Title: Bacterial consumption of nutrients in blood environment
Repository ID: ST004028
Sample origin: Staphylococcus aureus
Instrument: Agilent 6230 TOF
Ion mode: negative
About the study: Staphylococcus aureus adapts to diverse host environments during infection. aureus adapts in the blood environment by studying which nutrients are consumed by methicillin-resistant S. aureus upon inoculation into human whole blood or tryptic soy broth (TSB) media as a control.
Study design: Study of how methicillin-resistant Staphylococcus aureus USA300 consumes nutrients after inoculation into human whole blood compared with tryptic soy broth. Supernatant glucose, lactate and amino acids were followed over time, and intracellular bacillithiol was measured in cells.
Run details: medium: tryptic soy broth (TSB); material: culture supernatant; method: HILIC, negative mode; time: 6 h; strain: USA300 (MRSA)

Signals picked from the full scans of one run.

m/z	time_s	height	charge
321.018	98	6.7e4	-
508.112	98	5.8e4	-
225.007	98	5.2e4	-
210.913	99	2.2e5	-
210.954	99	7.8e4	-
78.959	99	6.6e4	-
412.881	99	5.2e4	-
132.945	100	6.4e5	-
194.945	100	6.0e5	-
292.922	100	4.1e5	-
61.988	100	3.7e5	-
557.132	100	3.0e5	1
134.939	100	2.5e5	-
261.064	100	7.3e4	-
412.087	100	6.1e4	-
1055.882	100	5.1e4	-
355.054	101	7.3e5	1
341.039	101	4.8e5	1
453.031	101	1.3e5	-
439.016	101	9.3e4	-
263.016	101	7.3e4	-
396.115	101	6.6e4	-
467.115	101	6.3e4	-
459.156	101	5.7e4	-
371.023	102	1.1e5	1
292.997	102	8.7e4	-
453.094	102	8.2e4	-
686.175	102	6.9e4	1
484.098	102	6.3e4	-
440.138	102	6.1e4	-
357.006	102	6.0e4	-
477.210	103	7.0e4	-
257.077	104	9.3e5	1
501.147	104	2.8e5	1
487.131	104	1.7e5	1
378.143	104	1.4e5	-
313.018	104	1.2e5	-
515.161	104	1.0e5	1
427.079	104	8.1e4	-
243.061	105	1.2e6	1
165.039	105	1.9e5	1
369.069	105	1.1e5	-
588.198	105	1.0e5	1
267.073	105	8.5e4	1
572.220	105	6.8e4	1
463.194	105	6.0e4	1
586.234	105	6.0e4	1
955.972	106	9.2e5	1
334.116	106	3.0e5	1
174.837	106	1.8e5	1
291.097	106	8.6e4	-
345.102	106	7.0e4	-
386.118	106	5.5e4	-
80.974	107	6.7e6	1
235.048	107	1.7e6	1
134.865	107	1.6e6	-
132.867	107	1.4e6	-
179.055	107	1.2e6	1
199.071	107	8.1e5	1
399.151	107	7.9e5	1
170.832	107	7.6e5	-
379.135	107	7.1e5	1
364.127	107	7.1e5	1
136.862	107	6.0e5	-
168.835	107	4.6e5	-
359.118	107	2.4e5	1
215.032	107	2.2e5	1
197.806	107	1.7e5	-
169.833	107	1.4e5	-
195.809	107	1.4e5	-
528.229	107	1.1e5	-
171.830	107	1.1e5	-
92.927	107	9.8e4	-
253.058	107	9.3e4	-
167.835	107	9.3e4	-
199.804	107	9.1e4	-
328.149	107	8.0e4	-
320.100	107	7.8e4	-
138.859	107	7.7e4	-
498.219	107	7.1e4	-
94.924	107	6.7e4	-
217.079	107	5.9e4	-
185.021	107	5.8e4	-
602.209	107	5.5e4	-
225.006	109	4.7e5	-
305.018	109	3.1e5	-
505.097	109	2.8e5	-
311.054	109	2.4e5	-
291.038	109	2.2e5	-
257.032	109	2.2e5	-
813.255	109	1.3e5	1
110.975	109	1.3e5	-
563.101	109	8.1e4	-
554.166	109	7.8e4	-
94.980	109	6.2e4	-
402.994	110	8.8e5	-
297.048	110	4.2e5	1
236.956	110	1.7e5	-
634.175	110	1.5e5	-
500.971	110	1.5e5	-
319.043	110	1.5e5	-
322.983	110	1.3e5	-
549.087	110	1.2e5	-
208.951	110	1.2e5	-
1080.355	110	5.7e4	-
900.287	110	5.7e4	-
395.025	111	2.7e5	1
341.039	111	1.6e5	-
334.933	111	6.9e4	-
439.016	111	6.4e4	-
484.097	111	6.0e4	-
263.016	111	5.8e4	-
277.032	112	5.8e5	1
144.922	112	3.1e5	1
426.124	112	3.0e5	-
774.330	112	1.1e5	1
872.307	113	2.7e5	1
307.006	113	2.5e5	1
524.103	113	1.6e5	-
375.009	113	7.7e4	1
325.041	113	5.9e4	-
327.059	116	5.8e5	1
425.036	116	5.1e5	-
112.936	116	2.6e5	-
229.081	116	9.3e4	1
196.893	116	8.3e4	-
412.104	116	7.4e4	-
293.020	117	2.9e5	-
453.197	117	1.3e5	1
700.171	117	8.3e4	1
551.175	118	1.5e6	1
907.404	118	5.4e4	1
649.152	119	2.8e5	1
210.913	119	1.6e5	-
769.110	119	1.3e5	1
1005.380	119	5.5e4	1
313.043	122	3.2e5	1
867.087	122	7.6e4	1
411.020	123	5.0e5	1
508.997	126	6.4e4	-
412.881	134	2.4e5	-
510.858	134	2.0e5	-
610.799	134	1.0e5	1
294.926	135	2.1e5	-
488.876	135	1.1e5	-
452.105	135	8.7e4	-
293.927	135	5.2e4	-
690.214	136	1.0e5	1
592.237	137	1.2e5	1
512.823	137	1.2e5	1
292.922	138	7.7e6	-
96.969	138	1.1e6	-
142.974	141	5.5e5	1
591.146	141	1.4e5	1
224.865	141	5.1e4	-
493.169	142	1.7e5	1
917.401	146	5.9e4	1
390.899	147	9.5e5	1
819.424	147	5.8e4	1
176.934	149	1.0e5	-
753.233	150	1.5e5	1
194.945	151	4.4e6	1
78.959	151	2.0e5	-
728.794	151	7.2e4	1
649.259	151	5.1e4	1
277.032	153	9.6e5	1
630.817	153	9.1e4	1
225.060	154	1.4e5	1
414.091	154	6.1e4	1
364.943	154	5.1e4	-
215.031	156	2.3e5	1
340.054	156	1.3e5	1
307.006	156	8.5e4	1
314.904	156	5.7e4	-
638.206	156	5.2e4	1
438.031	157	1.3e5	1
614.206	159	1.1e5	1
196.893	160	1.2e5	-
452.046	162	3.4e5	1
112.936	162	2.9e5	-
210.959	163	8.2e4	-
144.922	166	5.4e5	1
354.069	166	4.8e5	1
693.249	166	1.5e5	1
483.112	166	1.5e5	1
425.108	166	7.9e4	-
134.864	169	1.8e5	-
595.272	169	5.4e4	1
132.867	170	1.6e5	-
135.970	171	3.9e5	1
256.092	171	1.2e5	1
982.990	171	7.2e4	-
294.066	171	5.8e4	-
237.983	172	5.5e5	1
191.018	172	5.1e5	1
292.069	172	1.6e5	-
279.048	177	5.8e4	1
217.047	178	3.5e5	1
667.233	178	6.7e4	1
569.256	180	7.4e4	1
82.972	181	9.9e5	-
442.016	182	1.2e5	-
344.040	185	1.3e5	1
80.974	187	3.1e6	1
1065.925	189	5.6e4	1
411.105	193	6.7e4	1
61.988	194	4.3e5	-
363.106	194	2.2e5	1
136.890	194	2.2e5	-
215.031	196	1.5e5	1
134.893	197	6.1e5	-
349.091	197	7.4e4	-
250.058	198	8.3e4	1
135.893	198	6.8e4	-
293.064	200	2.4e5	1
601.213	202	5.9e4	1
387.113	210	3.0e5	1
439.085	210	2.8e5	1
478.087	210	5.9e4	-
781.200	210	5.3e4	1
455.100	211	1.5e5	-
683.224	211	5.3e4	-
719.201	212	2.6e5	1
377.085	213	2.2e6	1
132.925	213	1.5e5	-
404.104	216	2.6e5	1
381.097	223	7.5e4	-
261.054	223	6.6e4	-
263.055	224	5.9e4	1
348.168	229	6.4e4	1
523.251	232	1.1e6	1
539.137	240	6.9e4	1
215.031	244	7.1e5	1
242.049	244	8.4e4	-
293.049	245	5.6e4	-
277.070	246	4.5e5	1
304.089	246	1.2e5	-
339.096	252	3.3e5	1
197.998	252	7.3e4	-
461.216	253	3.1e5	1
364.196	253	1.7e5	-
425.241	253	1.3e5	1
266.133	253	8.6e4	-
389.123	253	8.1e4	-
552.266	253	6.5e4	-
480.150	255	7.6e4	1
539.252	255	5.1e4	-
525.248	256	7.9e5	-
265.131	256	5.8e5	-
267.128	256	2.1e5	-
323.103	257	1.8e5	-
527.246	258	3.1e5	1
229.154	258	1.9e5	1
343.147	258	1.1e5	-
410.184	258	1.1e5	1
603.264	258	6.4e4	-
526.250	260	2.3e5	-
295.105	260	2.1e5	1
372.211	260	8.7e4	1
112.039	260	5.6e4	-
227.987	262	1.9e5	-
350.183	263	2.0e5	-
251.115	263	1.3e5	1
380.193	263	1.1e5	-
297.103	263	8.2e4	1
435.235	263	8.1e4	-
489.272	263	7.4e4	1
370.151	263	6.1e4	1
554.236	263	5.5e4	1
230.009	263	5.4e4	1
215.138	263	5.1e4	1
293.113	264	1.3e5	-
325.115	264	7.7e4	-
453.193	266	1.2e5	-
487.302	266	6.3e4	-
553.232	268	1.6e5	-
286.144	268	5.6e4	-
455.194	269	5.3e4	-
391.101	272	1.9e6	1
469.116	272	3.9e5	1
418.119	272	2.9e5	-
401.131	272	1.9e5	-
615.261	272	7.6e4	1
420.127	273	5.2e4	-
356.135	278	1.0e5	-
402.124	279	9.5e4	1
302.079	279	5.7e4	-
236.023	281	5.8e4	-
91.003	282	4.8e6	1
681.176	282	6.9e4	1
354.128	282	5.9e4	-
412.172	282	5.1e4	-
364.169	283	1.2e5	-
362.100	285	3.5e5	1
401.113	285	7.2e4	-
440.119	285	6.8e4	1
373.122	286	1.5e5	-
588.109	289	5.2e4	1
203.081	290	6.1e4	-
326.125	291	1.6e5	-
259.128	292	4.1e6	1
300.190	292	1.5e5	1
457.263	292	6.8e4	-
322.153	293	2.6e6	1
286.176	293	8.4e5	1
425.272	293	5.6e5	1
336.168	293	4.1e5	1
376.198	293	2.8e5	1
201.123	293	2.5e5	-
461.243	293	2.3e5	1
448.228	293	1.9e5	1
340.222	293	1.8e5	1
445.221	293	1.7e5	1
164.070	293	1.6e5	1
380.198	293	1.6e5	-
330.192	293	1.5e5	-
409.243	293	1.3e5	-
485.260	293	1.2e5	1
394.167	293	1.0e5	-
414.181	293	9.5e4	-
200.047	293	9.5e4	-
243.168	293	7.9e4	-
328.184	293	7.6e4	-
263.996	293	7.5e4	1
454.211	293	7.3e4	-
354.138	293	7.0e4	-
412.172	293	6.5e4	-
582.271	293	6.4e4	1
210.075	293	5.9e4	-
712.457	293	5.8e4	1
342.237	293	5.8e4	1
257.068	293	5.6e4	-
421.215	293	5.5e4	-
363.184	293	5.4e4	-
488.283	293	5.3e4	-
400.168	294	3.8e5	1
237.098	294	2.6e5	-
378.209	294	2.4e5	-
539.264	294	1.6e5	1
349.171	294	1.6e5	-
279.144	294	9.7e4	-
573.358	294	9.3e4	-
315.116	294	8.0e4	-
239.096	294	8.0e4	-
269.109	294	5.9e4	-
268.100	295	7.1e4	-
309.110	295	5.2e4	-
545.282	298	1.5e5	-
429.236	298	1.5e5	-
318.110	298	1.2e5	1
471.279	298	1.2e5	-
546.307	298	9.8e4	-
406.194	298	8.8e4	-
552.278	298	6.4e4	-
396.167	298	6.4e4	1
408.184	298	5.8e4	-
344.183	299	2.7e5	1
343.147	299	2.2e5	-
459.315	299	1.4e5	-
410.185	299	6.5e4	1
603.264	299	5.5e4	-
265.130	300	8.5e5	-
229.154	300	7.9e5	1
525.247	300	5.4e5	1
267.124	300	3.5e5	-
134.865	300	2.4e5	-
132.866	300	2.2e5	-
489.266	300	2.2e5	1
516.337	300	1.3e5	1
136.862	300	8.4e4	-
431.282	300	5.2e4	-
818.323	300	5.1e4	-
328.044	301	2.5e5	-
352.164	301	1.4e5	1
372.212	301	1.3e5	-
277.087	301	1.1e5	1
532.297	301	9.0e4	1
574.167	301	8.4e4	1
615.230	301	7.9e4	1
588.184	301	7.3e4	-
281.090	302	4.4e5	1
633.325	302	2.9e5	1
223.084	302	2.2e5	1
187.107	302	1.9e5	1
263.114	302	1.6e5	1
326.206	302	1.2e5	1
359.106	302	9.9e4	-
380.184	302	9.8e4	-
301.102	302	7.2e4	-
377.085	302	5.4e4	-
328.115	303	3.4e5	-
358.196	303	3.0e5	1
362.182	303	1.7e5	-
330.114	303	1.2e5	-
263.070	303	1.1e5	-
420.129	303	1.1e5	-
749.354	303	8.8e4	1
406.135	303	7.8e4	-
384.147	303	5.2e4	-
245.113	304	1.5e6	1
